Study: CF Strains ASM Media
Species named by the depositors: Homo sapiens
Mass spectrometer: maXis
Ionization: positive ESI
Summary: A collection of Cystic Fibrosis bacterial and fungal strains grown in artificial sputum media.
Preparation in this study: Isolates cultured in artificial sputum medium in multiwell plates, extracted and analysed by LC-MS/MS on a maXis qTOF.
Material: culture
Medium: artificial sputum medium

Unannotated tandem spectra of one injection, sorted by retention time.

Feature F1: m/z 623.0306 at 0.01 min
Peak m/z:
540.007 623.032 477.989 558.017 455.988 475.990 393.969 289.942 457.981 291.935 478.983 290.926 373.964 254.926 541.011 331.960 353.954 415.972 333.950 351.959 329.958 352.942
Int.:
999 976 351 282 269 232 164 157 146 143 139 136 136 135 131 125 121 113 111 109 91 85

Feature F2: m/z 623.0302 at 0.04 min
Peak m/z:
623.030 540.004 558.018 477.985 413.981 395.961 541.002 274.928 455.992 457.981 475.995 393.965 331.951 172.195 268.928 309.945 352.826 373.981 186.960 384.708 329.964 541.453
Int.:
999 539 451 419 261 208 198 156 144 142 124 118 111 106 106 105 102 100 99 99 90 87

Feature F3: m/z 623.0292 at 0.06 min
Peak m/z:
540.004 623.029 475.995 353.956 477.986 558.012 455.988 541.011 312.003 289.946 204.983 292.980 206.974 621.320 354.942 499.004 245.951 331.947 370.960 415.982 391.970 349.969
Int.:
999 937 306 254 254 175 160 109 97 91 82 81 80 80 78 77 76 76 74 70 68 67

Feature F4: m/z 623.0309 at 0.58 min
Peak m/z:
540.007 623.032 558.016 455.991 291.941 351.967 477.991 475.995 393.967 371.969 621.112 413.983 478.993 541.006 367.078 402.981 311.956 354.970 150.057 289.115 416.034 329.962
Int.:
999 864 490 415 328 280 262 248 156 139 130 127 123 123 116 113 112 107 106 106 106 101

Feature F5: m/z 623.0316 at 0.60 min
Peak m/z:
540.004 623.034 558.016 477.987 455.989 393.967 413.975 331.953 391.978 475.991 373.960 541.004 353.958 274.934 559.015 395.959 291.943 477.007 479.005 351.957 520.009 415.970
Int.:
999 734 454 265 221 192 186 174 159 149 139 138 136 131 114 111 107 97 95 92 88 87

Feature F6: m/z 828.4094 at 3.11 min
Peak m/z:
488.198 828.406 587.266 489.207 242.150 276.126 471.175 822.954 739.509 116.073 342.230 478.227 588.263 314.149 341.210 275.911 191.024 258.110 637.262 698.098 826.174 440.792
Int.:
999 416 345 282 225 208 199 143 137 134 134 132 130 126 124 121 117 117 115 115 115 113

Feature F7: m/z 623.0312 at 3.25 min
Peak m/z:
623.031 540.007 477.987 558.015 289.941 331.947 455.983 413.974 476.000 415.975 360.137 129.107 244.161 520.992 388.202 496.012 620.016 229.927 351.945 360.039 541.002 311.944
Int.:
999 662 528 356 241 163 163 160 134 123 113 107 105 104 102 102 102 101 101 97 97 96

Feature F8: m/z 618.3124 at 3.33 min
Peak m/z:
227.101 540.010 558.018 269.937 393.963 342.168 84.050 351.961 228.111 270.984 232.930 290.966 211.146 470.236 403.136 455.993 540.324 290.922 515.286 342.206 456.067 288.149
Int.:
999 933 900 462 429 424 363 344 339 330 320 320 316 316 311 306 306 302 297 292 292 288

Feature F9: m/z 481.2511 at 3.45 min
Peak m/z:
252.118 120.078 139.038 253.125 254.149 86.099 359.763 298.972 329.088 369.213 275.109 256.933 262.117 226.147 274.100 379.040 174.100 181.098 275.030 253.164 326.034 341.180
Int.:
999 299 182 144 132 129 117 115 115 112 110 108 108 107 107 105 101 101 101 100 98 98

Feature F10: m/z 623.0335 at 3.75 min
Peak m/z:
540.004 623.032 477.989 455.987 413.974 540.081 351.960 558.020 478.991 395.969 602.029 233.099 457.990 396.051 506.828 183.960 247.932 475.997 540.135 189.087 240.974 248.983
Int.:
999 732 646 325 260 256 196 166 156 148 135 132 130 126 126 119 119 117 117 115 115 115

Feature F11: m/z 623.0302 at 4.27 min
Peak m/z:
540.003 623.028 455.980 477.986 413.972 457.984 558.014 353.953 333.951 329.954 479.092 393.966 409.089 289.948 541.003 103.009 159.076 205.991 331.954 270.985 396.652 146.001
Int.:
999 969 387 304 253 182 182 160 135 131 122 115 111 109 106 105 100 99 97 96 93 92

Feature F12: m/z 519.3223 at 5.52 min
Peak m/z:
260.165 261.166 166.120 162.056 352.875 261.204 260.043 159.850 452.026 350.917 242.934 325.862 388.907 132.986 216.028 262.185 253.095 289.043 222.945 292.933 336.855 204.115
Int.:
999 283 112 96 92 90 89 86 80 78 77 77 77 75 75 75 71 69 68 68 66 65

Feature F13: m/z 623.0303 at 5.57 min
Peak m/z:
540.005 621.416 623.029 477.990 475.999 455.986 393.971 558.011 540.997 415.981 620.977 331.946 621.495 287.944 571.003 620.773 275.198 416.960 207.947 233.002 203.105 350.943
Int.:
999 834 593 511 327 325 314 246 230 216 200 188 156 149 137 128 121 121 119 118 111 111

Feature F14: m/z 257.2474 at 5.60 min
Peak m/z:
159.069 186.092 172.077 162.055 158.060 184.073 130.067 200.104 143.075 175.060 131.001 185.080 116.055 120.047 105.020 80.026 159.009 144.055 149.013 242.157 191.051 216.136
Int.:
999 550 485 227 214 169 168 145 140 130 115 111 109 79 75 74 68 64 63 63 62 61

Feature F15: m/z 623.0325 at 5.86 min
Peak m/z:
623.028 540.003 477.990 331.954 558.016 415.963 413.960 591.868 476.003 213.017 353.965 111.007 393.964 282.952 602.015 97.069 540.096 272.731 383.840 472.799 619.378 289.987
Int.:
999 714 243 215 182 179 172 146 141 132 131 126 124 117 117 112 112 110 110 108 107 105

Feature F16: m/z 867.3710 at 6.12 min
Peak m/z:
453.165 454.171 455.170 437.191 454.235 446.053 453.241 397.183 427.739 399.182 349.700 494.026 389.978 446.456 343.137 436.242 456.168 453.225 546.301 719.062 741.223 733.004
Int.:
999 268 157 89 68 54 52 44 39 38 38 38 37 37 36 36 35 34 34 34 33 32

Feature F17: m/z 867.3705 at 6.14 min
Peak m/z:
453.167 454.173 455.167 437.188 456.169 452.260 453.282 370.820 227.141 517.061 417.332 436.911 632.923 300.266 449.279 746.053 460.135 608.053 687.508 457.193 786.946 275.126
Int.:
999 226 188 173 157 98 92 89 87 86 81 79 79 76 76 75 73 73 73 68 68 65

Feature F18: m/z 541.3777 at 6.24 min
Peak m/z:
272.201 270.185 271.189 273.203 274.206 185.087 116.103 271.901 214.127 265.964 241.125 270.149 272.084 247.854
Int.:
999 974 273 185 41 25 25 24 24 22 21 21 21 20

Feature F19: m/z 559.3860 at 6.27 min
Peak m/z:
272.202 288.196 270.186 289.206 271.187 273.203 414.235 112.052 120.080 537.232 351.163 515.322 437.185 292.163 512.082 274.295 84.083 186.095 309.960 440.161 123.041 375.131
Int.:
999 769 539 310 182 173 146 119 119 116 110 107 103 100 98 94 93 87 87 85 80 80

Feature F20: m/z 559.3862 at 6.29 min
Peak m/z:
272.201 288.198 289.197 270.188 273.206 284.693 446.259 422.153 338.853 123.120 172.081 288.077 288.260 354.957 357.193 271.184 444.031 264.265 185.128 411.141 513.221 290.193
Int.:
999 661 400 330 259 128 125 117 115 106 106 106 106 104 100 98 98 94 93 93 93 91

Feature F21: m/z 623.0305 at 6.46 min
Peak m/z:
540.006 623.033 477.992 558.019 415.973 393.967 621.411 416.950 256.901 457.984 246.988 413.972 266.925 395.972 455.988 475.992 207.990 187.148 336.880 393.997 186.961 305.100
Int.:
999 832 278 197 171 166 147 135 123 122 118 117 115 113 113 113 111 110 110 110 103 101

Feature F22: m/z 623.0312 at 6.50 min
Peak m/z:
623.033 540.005 393.963 558.017 541.008 455.996 291.934 477.990 109.107 475.985 621.426 322.269 165.035 373.963 413.975 309.965 362.112 538.011 282.274 336.949 259.200 283.296
Int.:
999 874 308 287 239 206 192 175 164 164 164 150 142 142 135 133 133 133 131 129 127 125

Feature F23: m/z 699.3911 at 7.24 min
Peak m/z:
699.393 184.074 315.101 407.273 503.243 408.277 504.258 176.117 313.184 284.690 86.107 117.088 183.967 199.184 316.153 139.060 468.874 281.173 343.222 605.561 185.068 292.225
Int.:
999 886 493 477 243 219 200 171 161 149 144 144 137 137 137 132 130 128 128 128 123 123

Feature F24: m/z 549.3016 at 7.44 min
Peak m/z:
379.169 380.174 104.996 487.291 133.087 121.071 198.192 342.324 341.342 135.076 233.109 149.020 339.289 394.146 104.108 351.785 237.144 487.342 111.047 175.114 248.214 432.844
Int.:
999 261 147 135 131 128 126 122 116 112 112 108 108 108 106 106 104 104 102 102 102 102

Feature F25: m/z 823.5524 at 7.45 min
Peak m/z:
527.321 528.319 184.074 185.078 282.167 124.940 277.213 526.297 685.596 372.717 319.220 379.172 722.386 242.284 822.036 227.036 200.103 366.141 809.652 178.120 345.029 492.176
Int.:
999 345 186 133 131 118 118 116 110 106 102 102 102 98 98 96 94 94 94 92 92 90

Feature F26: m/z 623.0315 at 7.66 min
Peak m/z:
623.032 540.006 558.017 477.987 523.355 321.235 619.435 620.446 541.016 101.989 525.343 155.026 350.958 139.011 153.130 321.203 579.567 330.951 184.091 274.931 282.287 122.992
Int.:
999 805 693 646 465 343 323 279 268 238 231 224 224 214 207 204 204 200 197 197 197 194

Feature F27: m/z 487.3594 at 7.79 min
Peak m/z:
487.363 195.137 465.300 305.153 209.896 269.155 128.955 471.715 93.895 344.224 444.975 473.336 374.246 422.354 465.377 245.098 372.257 442.325 245.192 124.112 282.835 367.230
Int.:
999 220 155 135 126 124 122 119 117 112 103 97 92 85 83 81 81 79 77 74 72 67

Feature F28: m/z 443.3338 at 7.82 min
Peak m/z:
443.335 283.264 157.094 215.021 340.316 381.180 417.019 399.242 440.411 341.295 384.373 438.786 341.323 103.096 425.317 272.839 383.283 299.199 422.215 299.254 441.213
Int.:
999 145 120 86 81 81 81 78 78 76 67 67 65 63 62 59 59 55 55 52 46

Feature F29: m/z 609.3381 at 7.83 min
Peak m/z:
609.338 607.331 184.070 459.256 173.018 227.204 509.350 265.245 315.189 285.180 310.121 146.997 334.098 376.140 328.292 574.367 239.218 607.366 445.348 421.113 307.229 379.172
Int.:
999 124 106 96 92 90 89 86 84 83 83 80 79 77 76 76 74 74 73 71 68 68

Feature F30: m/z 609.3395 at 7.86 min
Peak m/z:
609.341 184.070 607.328 425.394 89.065 256.156 167.105 315.080 321.233 311.251 526.874 189.073 457.073 521.232 131.038 302.917 165.161 201.091 178.125 293.212 379.167 309.124
Int.:
999 192 180 122 110 105 103 102 102 100 98 94 91 91 84 84 83 79 78 78 78 73

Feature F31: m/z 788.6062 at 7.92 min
Peak m/z:
184.074 186.075 319.044 104.112 651.506 343.227 471.115 167.074 377.260 433.290 184.968 185.072 769.593 314.766 598.935 87.043 275.013 309.316 184.992 572.886 749.384 339.292
Int.:
999 129 97 76 74 72 69 68 68 67 65 64 64 61 59 58 58 58 57 57 57 56

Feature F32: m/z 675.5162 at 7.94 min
Peak m/z:
321.240 322.243 171.120 377.261 391.283 276.172 260.168 263.139 321.820 162.109 201.085 393.240 387.247 280.154 312.109 164.793 378.259 323.248 164.923 537.505 296.975 344.981
Int.:
999 458 188 177 177 157 141 141 141 126 124 122 119 117 115 110 110 108 106 104 99 99

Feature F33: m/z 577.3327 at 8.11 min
Peak m/z:
379.170 407.202 408.197 233.111 184.072 155.016 149.017 577.335 237.111 389.307 380.173 80.948 381.180 276.175 346.992 247.241 291.245 575.415 347.251 275.126 373.220 99.079
Int.:
999 384 189 176 150 148 145 143 139 139 137 135 135 132 132 130 122 122 119 115 113 111

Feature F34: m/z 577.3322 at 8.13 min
Peak m/z:
379.170 407.199 380.172 233.112 261.151 163.154 378.043 335.266 408.198 225.153 104.993 223.100 439.407 262.140 291.217 515.376 321.247 519.266 177.010 125.069 257.245 264.272
Int.:
999 296 263 146 139 125 117 106 102 101 99 93 88 83 83 83 82 82 80 78 78 77

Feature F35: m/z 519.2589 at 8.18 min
Peak m/z:
519.259 135.081 218.136 171.104 495.047 206.817 256.083 433.311 251.047 385.344 343.900 363.175 399.246 164.933 184.072 220.129 484.135 293.174 491.357 517.359 319.140 422.276
Int.:
999 115 111 110 106 103 103 103 93 91 86 86 85 81 81 80 80 76 76 75 73 73

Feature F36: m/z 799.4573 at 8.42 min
Peak m/z:
353.266 184.076 354.273 355.276 140.904 142.949 371.167 161.152 86.105 565.389 184.004 661.596 795.507 471.236 453.020 367.337 137.131 192.001 270.140 628.969 796.570 470.662
Int.:
999 400 159 117 102 102 79 74 63 63 62 61 60 58 57 55 53 53 53 53 53 51

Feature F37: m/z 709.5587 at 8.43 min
Peak m/z:
379.283 353.265 354.270 380.284 184.073 379.337 164.158 185.071 379.369 261.291 419.336 378.338 224.170 373.896 377.296 275.122 127.037 295.688 201.068 83.050 343.218 349.273
Int.:
999 995 329 289 136 102 71 68 64 62 62 61 59 59 59 57 56 56 55 51 50 50

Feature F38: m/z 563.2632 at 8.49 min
Peak m/z:
563.264 184.209 311.308 368.354 161.134 199.984 556.354 286.174 546.252 224.175 555.042 560.201 288.189 259.126 303.180 405.322 560.502 124.154 247.244 184.080 200.063 262.262
Int.:
999 141 139 132 113 107 103 101 101 99 99 99 94 92 92 92 90 88 88 86 86 86

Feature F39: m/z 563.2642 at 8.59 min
Peak m/z:
563.263 561.335 335.320 102.095 245.224 201.164 136.120 137.129 206.101 111.118 504.264 279.216 111.079 300.283 123.115 177.129 218.072 222.224 264.279 193.166 122.110 147.124
Int.:
999 164 160 151 151 148 146 146 140 135 135 131 129 126 124 124 120 120 120 117 115 115

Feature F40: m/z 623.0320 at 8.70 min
Peak m/z:
623.032 540.005 477.986 475.983 331.949 168.034 219.949 340.873 411.069 87.984 125.995 558.017 340.752 456.046 145.092 478.984 95.088 354.948 370.280 455.987 289.159 382.171
Int.:
999 474 345 234 216 170 163 163 159 157 154 150 143 143 141 141 138 138 134 132 129 127

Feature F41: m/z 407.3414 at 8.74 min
Peak m/z:
407.341 182.087 265.270 184.076 102.055 390.870 96.085 182.107 223.091 237.147 366.864 195.095 223.156 307.208 394.344 139.016 372.931 385.399 183.086 264.269 171.042 387.270
Int.:
999 251 237 179 172 172 169 169 150 139 122 115 115 113 110 108 108 108 103 103 101 101

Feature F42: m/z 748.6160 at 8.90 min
Peak m/z:
184.073 339.296 605.543 606.553 273.230 746.439 685.435 98.984 264.272 746.606 231.210 86.094 382.303 185.076 80.948 188.221 664.453 311.316 104.108 341.192 579.294 346.885
Int.:
999 108 81 77 76 74 73 72 72 72 69 68 68 67 64 64 64 62 61 61 61 60

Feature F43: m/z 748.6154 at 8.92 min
Peak m/z:
184.074 605.554 186.092 81.075 87.095 184.128 368.355 629.497 435.312 746.520 421.329 365.252 184.012 381.297 339.300 604.548 447.974 286.834 688.488 204.090 517.422 601.521
Int.:
999 242 127 124 120 120 117 107 105 99 97 94 92 92 89 89 87 84 84 80 80 80

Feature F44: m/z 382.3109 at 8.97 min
Peak m/z:
382.310 160.068 172.077 159.068 223.150 159.091 256.171 228.140 380.366 98.064 368.332 268.300 253.133 158.033 186.086 173.085 177.161 186.914 90.013 313.191 324.326 214.121
Int.:
999 197 175 173 127 122 110 108 108 107 107 100 98 97 97 93 92 92 90 90 88 87

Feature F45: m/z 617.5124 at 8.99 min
Peak m/z:
615.578 617.507 540.010 583.416 615.501 157.124 477.980 107.966 290.929 455.990 229.159 273.125 230.144 267.269 207.998 280.257 558.037 185.166 264.268 311.260 80.950 225.102
Int.:
999 871 698 640 628 608 589 435 435 435 410 403 391 384 365 365 365 359 352 352 346 346

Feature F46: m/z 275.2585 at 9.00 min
Peak m/z:
175.063 146.061 202.089 147.069 188.071 203.085 189.081 230.118 174.054 176.069 134.845 231.121 183.043 146.891 173.974 216.092 173.076 113.073 148.077 192.072 139.041 256.131
Int.:
999 386 337 299 227 138 123 95 93 93 69 64 63 62 61 59 58 57 56 55 49 47

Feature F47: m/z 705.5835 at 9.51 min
Peak m/z:
184.074 563.501 564.508 703.495 605.553 340.311 565.525 561.488 184.045 606.550 294.292 135.119 627.021 123.120 239.233 295.285 234.172 227.126 95.088 175.129 157.122 207.108
Int.:
999 499 208 166 123 115 103 97 94 91 90 89 86 82 82 81 80 77 75 73 72 71

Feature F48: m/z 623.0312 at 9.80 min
Peak m/z:
540.006 264.267 415.974 393.974 558.022 623.033 477.988 395.970 265.273 457.983 475.989 122.088 311.302 326.239 49.957 577.510 247.935 541.002 560.436 512.266 208.134 556.406
Int.:
999 777 465 402 400 373 358 278 266 266 263 200 200 175 173 173 166 166 166 158 156 151

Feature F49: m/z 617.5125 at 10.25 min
Peak m/z:
617.508 264.267 117.106 88.051 615.554 80.950 144.105 615.501 321.271 430.230 540.013 614.328 145.102 291.112 571.365 215.178 615.274 355.381 515.324 354.359 559.512 276.159
Int.:
999 652 569 555 520 500 493 493 486 451 451 430 409 409 389 381 361 354 347 333 333 326

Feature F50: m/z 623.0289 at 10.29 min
Peak m/z:
264.268 623.026 282.282 540.004 620.366 265.270 413.976 477.986 541.011 558.019 253.136 393.972 183.000 125.997 475.987 188.104 252.268 353.948 433.986 190.931 415.231 296.259
Int.:
999 863 635 607 597 575 392 354 351 329 259 256 243 237 215 212 212 209 206 202 202 196

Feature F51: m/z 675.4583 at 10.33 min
Peak m/z:
673.503 673.352 99.111 607.396 109.103 392.269 539.336 161.137 264.276 99.085 117.093 335.226 390.300 499.436 151.145 111.078 294.319 253.272 381.173 631.396 175.137 260.154
Int.:
999 790 604 604 572 572 556 548 532 500 500 500 491 491 475 451 451 443 435 435 427 427

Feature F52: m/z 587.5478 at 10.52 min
Peak m/z:
587.548 109.132 313.269 121.106 551.508 585.566 529.437 585.617 306.199 110.100 501.348 580.845 123.120 139.072 459.342 546.361 208.131 315.701 327.263 381.347 280.220 367.306
Int.:
999 105 98 94 91 88 81 78 77 74 72 72 71 71 65 65 62 62 62 62 61 60

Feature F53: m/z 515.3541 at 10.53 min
Peak m/z:
515.350 109.103 283.263 180.884 150.135 322.209 260.164 457.282 267.120 282.280 415.794 450.903 331.231 363.798 275.185 421.256 175.056 256.260 311.291 469.295 513.399 426.797
Int.:
999 144 144 127 121 121 119 117 115 113 111 111 107 107 105 105 102 102 102 102 102 100

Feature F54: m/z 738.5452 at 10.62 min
Peak m/z:
738.545 619.514 735.456 120.964 618.509 736.461 597.486 441.179 140.982 184.075 164.010 429.302 657.511 676.527 735.547 339.299 603.409 640.416 296.793 643.463 354.239 145.087
Int.:
999 155 118 117 103 97 81 74 69 68 65 60 60 59 57 56 54 54 53 51 50 48

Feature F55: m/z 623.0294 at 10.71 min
Peak m/z:
264.267 540.011 475.996 265.270 477.993 623.028 620.364 351.960 413.976 85.112 558.022 619.356 285.946 81.071 621.370 125.097 282.277 541.027 253.278 254.926 105.988 621.430
Int.:
999 959 533 429 429 402 335 317 259 241 234 222 213 210 210 207 198 198 195 195 192 192

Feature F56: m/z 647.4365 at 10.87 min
Peak m/z:
264.268 282.282 265.271 647.437 645.468 333.201 645.428 109.106 135.086 645.483 87.045 97.103 260.162 598.581 279.237 245.186 335.218 417.771 191.181 359.207 375.055 445.311
Int.:
999 333 220 214 188 170 143 137 121 116 115 105 105 102 100 94 92 92 91 91 88 88

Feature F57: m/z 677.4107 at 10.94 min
Peak m/z:
677.411 675.526 539.069 615.502 179.180 616.617 313.179 372.169 310.321 469.280 199.128 311.320 263.191 659.651 674.505 616.493 265.907 292.320 276.149 339.330 563.463 675.385
Int.:
999 279 253 230 207 190 187 179 176 176 173 173 170 170 170 167 161 161 158 158 158 158

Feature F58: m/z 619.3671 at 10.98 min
Peak m/z:
619.367 616.497 616.567 540.005 282.279 309.334 252.268 489.304 351.956 554.243 265.272 264.267 143.962 617.597 576.394 538.010 616.435 188.014 245.940 477.990 232.924 458.976
Int.:
999 433 401 383 351 344 311 286 272 261 258 254 240 236 229 226 226 222 222 222 218 218

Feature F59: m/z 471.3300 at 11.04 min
Peak m/z:
471.330 316.168 383.112 303.087 212.238 353.106 468.423 468.384 469.316 183.056 459.069 430.411 95.088 405.154 425.276 352.203 142.124 284.161 469.380 309.075 263.068 409.720
Int.:
999 192 178 173 170 156 150 147 145 139 134 131 128 125 125 117 114 111 111 103 83 83

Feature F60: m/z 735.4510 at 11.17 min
Peak m/z:
735.443 313.276 615.493 497.277 617.510 616.503 220.170 269.206 87.047 184.073 283.303 618.493 695.470 312.207 142.947 344.187 287.194 591.539 381.304 447.171 546.389 466.321
Int.:
999 342 331 250 241 225 180 174 166 166 163 160 160 154 149 149 143 143 138 138 138 135

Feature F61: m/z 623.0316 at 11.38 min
Peak m/z:
623.033 264.269 282.280 620.369 265.272 193.998 619.366 186.122 284.295 478.014 262.247 248.236 265.780 621.415 214.139 604.606 541.004 582.980 584.568 133.085 388.684 160.889
Int.:
999 801 605 476 364 352 343 279 274 270 266 257 253 249 244 244 240 240 240 236 236 232

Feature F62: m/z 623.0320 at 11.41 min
Peak m/z:
264.272 282.283 477.990 623.030 265.274 558.013 619.366 102.925 621.412 264.296 476.057 206.968 239.147 541.009 311.951 247.939 354.950 163.116 310.993 413.975 539.995 311.299
Int.:
999 864 801 790 621 536 485 435 435 417 378 367 350 350 344 338 338 333 327 322 322 316

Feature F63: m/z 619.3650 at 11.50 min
Peak m/z:
619.365 540.003 264.272 282.283 244.212 541.039 140.897 263.257 252.267 264.304 381.750 616.457 397.218 242.283 336.953 396.957 447.279 266.925 585.578 175.116 313.202 233.242
Int.:
999 788 685 641 396 336 293 267 254 254 245 245 241 237 237 237 237 233 233 228 228 224
